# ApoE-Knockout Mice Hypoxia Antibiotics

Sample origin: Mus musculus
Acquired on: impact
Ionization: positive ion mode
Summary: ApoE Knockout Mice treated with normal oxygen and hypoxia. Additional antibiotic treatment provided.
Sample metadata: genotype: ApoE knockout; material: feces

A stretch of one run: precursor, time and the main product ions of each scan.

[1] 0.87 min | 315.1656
114.0642 999
130.0831 194
297.1501 151
99.0422 144
209.1294 141
120.0787 134
152.1148 134
91.0587 129
166.0641 129
149.0588 126
169.0948 121
105.0238 119
248.1651 119
113.0363 111

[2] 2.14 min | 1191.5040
462.2659 999
480.2766 656
498.2856 507
463.2697 260
481.2784 256
516.2987 182
499.2890 131
1013.5807 107
1031.5791 90
337.2515 87
464.2668 77
1014.5836 76
1032.5922 67
1111.5460 60

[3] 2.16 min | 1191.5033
462.2659 999
480.2757 727
498.2877 576
463.2694 208
499.2887 174
337.2518 157
516.2995 148
481.2773 109
1013.5831 106
464.2707 86
1031.5839 82
1111.5416 80
500.2888 72
482.2729 71

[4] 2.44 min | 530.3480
530.3469 999
528.3262 148
91.0587 113
185.0945 111
147.1162 103
166.0829 103
218.0740 101
527.2785 97
205.1633 95
207.1413 95
482.3276 95
219.1429 92
331.0861 92
109.1014 90

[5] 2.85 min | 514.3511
514.3510 999
512.3343 573
484.3279 63
495.3069 45
213.1640 26
467.2784 25
119.0857 24
131.0829 24
465.2507 23
175.1484 23
177.1557 23
180.1092 23
157.1121 22
245.1503 22

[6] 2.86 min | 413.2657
413.2647 999
411.2487 87
95.0881 80
147.1162 75
181.1208 68
395.2998 66
157.1023 65
187.1158 62
184.0754 56
161.1312 55
264.2032 55
172.1180 52
186.1234 52
145.0993 51

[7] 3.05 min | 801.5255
411.2503 999
412.2533 258
413.2639 244
414.2662 49
429.2614 31
372.2596 18
431.2717 13
373.2684 12

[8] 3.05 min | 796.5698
411.2499 999
371.2577 719
389.2678 382
412.2538 193
372.2605 181
390.2719 156
325.2533 124
373.2695 112
406.2948 90
353.2466 78
355.2616 67
391.2805 65
413.2626 48
407.2974 39

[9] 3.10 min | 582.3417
146.0590 999
192.0663 492
174.0516 418
109.1014 135
157.1054 135
558.0201 124
282.1537 119
148.0748 110
567.3052 103
169.0692 96
226.9259 96
319.6672 93
379.2142 93
498.2611 93

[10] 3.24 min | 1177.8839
357.2771 999
358.2819 309
375.2881 206
785.5901 104
339.2661 93
786.5946 62
359.2842 53
376.2890 52
784.5726 43
782.5674 42
184.0734 34
783.5726 31
767.5818 29
393.2972 28

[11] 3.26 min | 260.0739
245.0509 999
203.0373 356
246.0516 342
216.0463 275
230.0277 259
216.1025 177
158.0580 162
228.0479 156
200.0712 151
212.0684 145
174.0361 127
175.0465 126
247.0514 121
159.0697 119

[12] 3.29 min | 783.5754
357.2773 999
184.0737 525
358.2809 263
355.2606 186
373.2723 140
185.0768 84
337.2540 77
356.2653 70
221.1523 66
339.2684 63
215.1794 63
243.2123 51
374.2774 50
229.1940 44

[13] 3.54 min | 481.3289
481.3286 999
479.3147 143
157.1028 100
311.2649 61
104.1086 60
308.2953 59
143.0810 57
100.0676 53
195.0079 53
352.2001 53
317.2013 52
87.0989 51
105.0709 51
101.0601 49

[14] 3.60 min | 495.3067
184.0730 999
104.1062 140
495.3070 122
185.0777 60
124.9997 45
313.2725 45
478.3297 33
86.0965 27
493.2921 26
258.1116 25
314.2801 15

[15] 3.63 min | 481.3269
481.3271 999
479.3102 396
339.2908 138
107.0829 132
415.2348 113
149.0935 111
198.1237 92
189.0914 87
114.0678 85
463.2798 83
109.0981 81
177.1657 81
479.1044 81
117.0658 79

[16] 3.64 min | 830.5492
518.3209 999
459.2462 761
104.1060 466
519.3220 284
460.2498 189
146.9816 103
184.0734 88
520.3256 59
351.2487 50
461.2523 46
313.2791 40
86.0938 31
462.2431 25
517.2778 25

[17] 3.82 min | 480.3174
184.0725 999
104.1069 542
181.0262 513
124.9988 355
240.0986 254
86.0945 130
339.2877 123
155.0127 73
161.1350 47
340.2993 43
110.1064 41
462.3378 41
191.1038 40
98.9830 37

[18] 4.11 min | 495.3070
155.0096 999
98.9834 618
184.0755 528
81.0720 153
173.0213 149
327.2843 145
104.1090 141
140.0686 88
173.0993 88
350.0449 86
174.1199 79
109.0973 77
451.2754 77
192.1789 75

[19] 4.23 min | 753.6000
184.0737 999
359.2910 336
146.9790 153
360.2971 142
149.1329 104
86.0982 100
695.4576 93
221.1582 80
341.2799 80
323.2668 78
151.1456 77
235.1676 77
571.4728 75
245.2246 74

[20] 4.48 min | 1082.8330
782.5664 999
783.5702 545
146.9821 428
723.4975 394
780.5488 220
599.5035 215
724.4932 186
600.5045 182
784.5748 162
577.5190 148
781.5499 123
597.4891 84
86.0957 79
725.5002 72

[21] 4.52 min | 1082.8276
782.5667 999
723.4886 376
783.5703 366
146.9799 263
724.4926 190
780.5482 159
599.4976 158
784.5716 104
721.4753 104
722.4722 96
600.5062 91
577.5181 90
781.5494 90
164.9933 74

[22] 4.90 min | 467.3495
467.3467 999
215.1665 113
228.0882 97
255.1658 97
177.1605 87
279.2347 87
109.1003 83
465.3389 78
133.0275 76
178.1291 74
186.0368 74
182.0789 71
106.0571 69
128.0653 69

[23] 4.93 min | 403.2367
188.1063 999
373.1897 755
228.1378 608
202.1240 518
174.0900 428
403.2378 426
213.1139 382
333.1600 275
173.0850 251
374.1926 248
347.1756 231
175.0943 225
148.0737 211
345.1593 197

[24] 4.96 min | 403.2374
373.1907 999
188.1075 879
228.1363 651
174.0908 460
173.0839 421
213.1136 373
187.0987 351
403.2386 293
333.1586 283
345.1535 277
332.1508 244
151.0738 227
388.2095 227
389.2186 222

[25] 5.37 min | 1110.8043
782.5640 999
146.9803 731
783.5677 516
723.4931 455
599.5002 287
784.5734 179
724.4893 153
780.5490 126
577.5190 125
600.5062 114
725.4779 88
86.0942 85
781.5417 75
721.4775 74

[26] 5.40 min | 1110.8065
782.5649 999
723.5008 458
783.5693 422
146.9823 355
599.4998 350
724.4951 230
600.5024 198
577.5173 131
756.5514 113
722.4828 70
783.8450 70
783.4521 68
782.4365 67
723.4210 65

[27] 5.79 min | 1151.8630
184.0730 999
782.5661 416
760.5837 176
783.5653 170
723.4881 124
756.5466 98
146.9795 94
724.4924 90
185.0768 80
599.5026 77
784.5652 66
761.5400 60
754.5346 55
780.5505 51

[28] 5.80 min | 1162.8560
184.0734 999
782.5659 866
783.5662 430
146.9797 359
780.5453 251
599.5018 213
723.4907 200
600.5052 136
760.5937 123
784.5736 116
724.4955 112
597.4882 108
808.5718 105
762.5849 90

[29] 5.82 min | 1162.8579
184.0726 999
782.5682 968
146.9813 363
783.5667 306
724.4928 220
808.5847 213
723.4905 177
806.5727 170
599.5024 160
784.5532 141
760.5855 138
725.5096 107
600.5015 103
721.4793 103

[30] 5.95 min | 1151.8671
184.0726 999
782.5695 478
783.5635 253
760.5818 214
185.0786 211
146.9805 193
761.5875 169
599.5029 142
723.4901 115
146.9536 87
124.9985 78
784.5751 75
86.0950 73
758.5623 71

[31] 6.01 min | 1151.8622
184.0738 999
782.5656 414
760.5833 174
783.5623 141
146.9809 132
761.5851 79
577.5245 79
755.5392 75
780.5370 70
724.4869 65
599.4954 60
758.5688 59
784.5737 53
723.4893 52

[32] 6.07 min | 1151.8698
184.0733 999
782.5716 305
760.5847 257
783.5673 137
146.9819 115
185.0791 71
761.5908 69
599.5110 68
723.4916 64
756.5434 63
600.5050 49
780.5621 49
758.5666 48
724.4915 46

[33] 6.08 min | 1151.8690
184.0734 999
782.5629 434
760.5844 232
783.5681 209
146.9825 141
723.4879 138
761.5883 108
185.0736 95
784.5700 69
597.4843 64
198.0886 60
599.4998 59
781.5435 54
757.5526 52

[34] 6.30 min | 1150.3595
184.0729 999
782.5652 319
760.5831 202
146.9818 192
761.5883 144
783.5684 135
723.4926 128
185.0762 91
780.5571 68
758.5689 68
724.4940 64
599.5020 54
86.0956 51
577.5161 49

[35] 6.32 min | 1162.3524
184.0730 999
782.5672 854
783.5709 503
723.4907 279
599.4959 232
780.5518 206
146.9817 193
760.5817 168
784.5734 168
721.4718 148
782.4574 135
724.4948 126
786.5951 119
781.5516 101

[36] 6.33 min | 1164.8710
184.0736 999
782.5663 785
783.5705 502
146.9814 422
723.4904 389
760.5886 246
599.5042 183
724.4954 173
781.5533 172
185.0763 152
780.5511 138
597.4978 101
784.5718 94
600.5010 90

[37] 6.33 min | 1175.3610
184.0729 999
782.5663 834
146.9809 552
783.5628 465
808.5822 310
723.4970 294
724.5008 193
809.5925 183
784.5793 175
599.5059 165
577.5276 145
626.5079 135
725.5182 123
760.5858 119

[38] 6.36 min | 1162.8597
782.5648 999
184.0734 874
783.5701 306
146.9814 275
599.4982 230
723.4953 227
760.5834 144
780.5536 135
724.4886 103
600.5057 101
577.5189 90
597.4819 83
808.5995 78
809.5857 71

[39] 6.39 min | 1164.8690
184.0732 999
782.5663 603
783.5728 409
723.4923 276
146.9814 227
724.5030 140
784.5712 139
599.4981 135
760.5822 129
780.5479 125
786.5920 107
600.5053 90
761.5889 87
185.0769 65

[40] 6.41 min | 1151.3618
184.0727 999
782.5677 319
760.5858 204
783.5687 158
723.4922 136
761.5912 120
146.9816 111
599.5003 103
780.5449 72
758.5648 62
725.4866 52
185.0774 51
577.5178 47
784.5732 46

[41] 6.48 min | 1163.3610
184.0734 999
782.5654 626
783.5748 270
146.9812 245
723.4951 176
599.5015 171
784.5774 126
780.5488 115
808.5842 98
185.0758 96
760.5793 95
724.4952 94
786.5950 74
577.5178 71

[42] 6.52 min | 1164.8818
184.0739 999
782.5674 629
783.5692 456
723.4857 302
146.9821 283
781.5560 135
599.5001 111
724.4929 111
784.5722 107
577.5164 106
808.5823 103
761.5912 103
760.5857 97
600.4983 77

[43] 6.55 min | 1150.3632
184.0735 999
782.5652 235
760.5795 170
783.5674 114
146.9809 98
761.5858 96
723.4925 74
185.0788 70
86.0977 54
780.5563 52
724.4962 51
784.5744 42
781.5581 39
601.5092 34

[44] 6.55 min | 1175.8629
184.0746 999
782.5643 647
783.5657 367
146.9814 295
808.5939 275
723.4895 225
806.5630 188
721.4727 182
599.5066 153
86.0971 140
810.5963 131
185.0759 127
625.5137 127
784.5831 127

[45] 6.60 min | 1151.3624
184.0726 999
782.5662 297
760.5823 184
146.9814 142
783.5695 117
723.4926 113
761.5883 86
780.5538 74
600.5012 52
185.0788 52
758.5713 49
599.5048 41
754.5340 39
781.5557 38

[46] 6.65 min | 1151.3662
184.0730 999
782.5685 359
760.5838 323
761.5837 168
783.5707 157
146.9810 148
185.0766 134
781.5491 121
723.4936 119
599.5064 85
577.5148 83
780.5424 83
758.5690 82
198.0863 80

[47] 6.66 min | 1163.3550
184.0728 999
782.5658 691
783.5707 252
723.4864 238
146.9821 212
760.5844 180
780.5490 159
599.5035 146
808.5866 139
781.5529 95
185.0764 94
784.5704 82
724.4949 75
164.9935 74

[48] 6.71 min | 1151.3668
184.0737 999
782.5673 303
146.9823 177
760.5781 146
783.5649 124
780.5516 116
723.4847 94
185.0761 93
761.5889 87
784.5734 61
577.5093 51
758.5759 49
198.0872 48
759.5728 48

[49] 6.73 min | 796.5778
184.0735 999
146.9812 396
599.5051 117
185.0806 106
737.5081 81
613.5204 73
164.9940 63
769.4783 62
794.5636 62
614.5096 60
146.9538 59
723.4935 59
162.9548 51
611.5007 50

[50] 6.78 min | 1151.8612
184.0730 999
782.5682 320
760.5868 170
783.5662 144
761.5850 97
599.5034 84
723.4946 80
185.0774 66
146.9813 64
780.5554 58
784.5774 54
758.5697 46
781.5558 46
808.5869 41

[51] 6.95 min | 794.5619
184.0733 999
146.9812 344
737.5193 150
185.0783 122
734.4893 95
723.4886 87
782.5610 76
577.5134 74
86.0915 71
749.5093 71
625.5100 70
193.1936 67
504.3589 61
95.0835 58

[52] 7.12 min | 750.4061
184.0721 999
709.3832 606
710.3851 442
711.3823 301
712.3796 159
571.4573 92
185.0768 88
695.4667 77
102.0696 72
146.9827 69
549.4931 69
86.0955 64
184.0351 53
475.4850 53

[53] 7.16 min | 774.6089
184.0729 999
185.0792 131
146.9842 102
198.0977 56
577.5229 50
599.5049 44
704.6149 39
198.0805 38
97.1000 37
449.7588 32
110.0710 31
274.0944 31
496.3258 31
774.6140 31

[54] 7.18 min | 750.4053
184.0736 999
709.3790 778
710.3770 465
711.3780 326
185.0784 116
747.5565 72
146.9784 71
712.3792 68
184.0109 61
351.2408 60
149.0655 57
695.4477 55
91.0551 54
129.0929 54

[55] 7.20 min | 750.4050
709.3769 999
184.0733 951
710.3816 486
711.3769 426
146.9808 206
712.3891 188
709.2833 100
713.3846 92
185.0755 89
571.4658 71
748.5267 69
186.0750 67
279.6910 67
711.2972 64

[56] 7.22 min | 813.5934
184.0735 999
117.0919 235
175.1315 200
146.9808 199
739.5264 132
810.6456 125
505.3378 114
207.9982 110
299.1648 97
447.3000 96
626.5166 96
751.5187 96
627.5288 94
185.0770 92

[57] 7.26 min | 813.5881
184.0731 999
117.0902 274
563.3678 262
146.9831 207
157.1204 125
447.2906 120
813.5904 118
175.1312 111
186.1294 105
663.4681 100
811.5989 100
291.2183 96
810.5896 96
448.3076 93

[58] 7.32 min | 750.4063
709.3779 999
711.3816 499
710.3835 421
184.0752 325
712.3821 158
713.3853 104
185.0753 77
117.0907 63
146.9778 63
93.0574 61
89.0632 57
164.0136 55
347.1361 54
210.1289 52

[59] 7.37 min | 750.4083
709.3834 999
184.0742 737
711.3804 522
710.3828 492
712.3844 160
146.9810 148
709.2825 148
709.2339 119
186.0887 67
237.2248 65
570.3604 65
712.3214 64
678.9403 56
695.4652 56

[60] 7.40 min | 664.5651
664.5680 999
600.5639 385
601.5713 273
283.2559 104
432.3890 94
264.2683 90
331.3367 86
97.1020 75
136.0582 71
310.3059 71
418.3738 71
165.0934 69
465.3271 67
602.5834 67

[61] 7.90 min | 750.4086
709.3815 999
711.3792 596
710.3863 579
712.3797 194
184.0747 174
318.2882 77
185.0778 72
653.3312 63
165.0949 62
157.1270 60
750.4028 58
486.0609 55
503.8031 55
85.0998 51

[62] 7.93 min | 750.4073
709.3794 999
711.3779 496
710.3825 455
712.3793 168
184.0730 106
219.1346 52
165.0964 47
184.0447 46
186.0832 45
571.4610 45
711.3102 45
712.2975 44
710.2462 43
711.2250 42
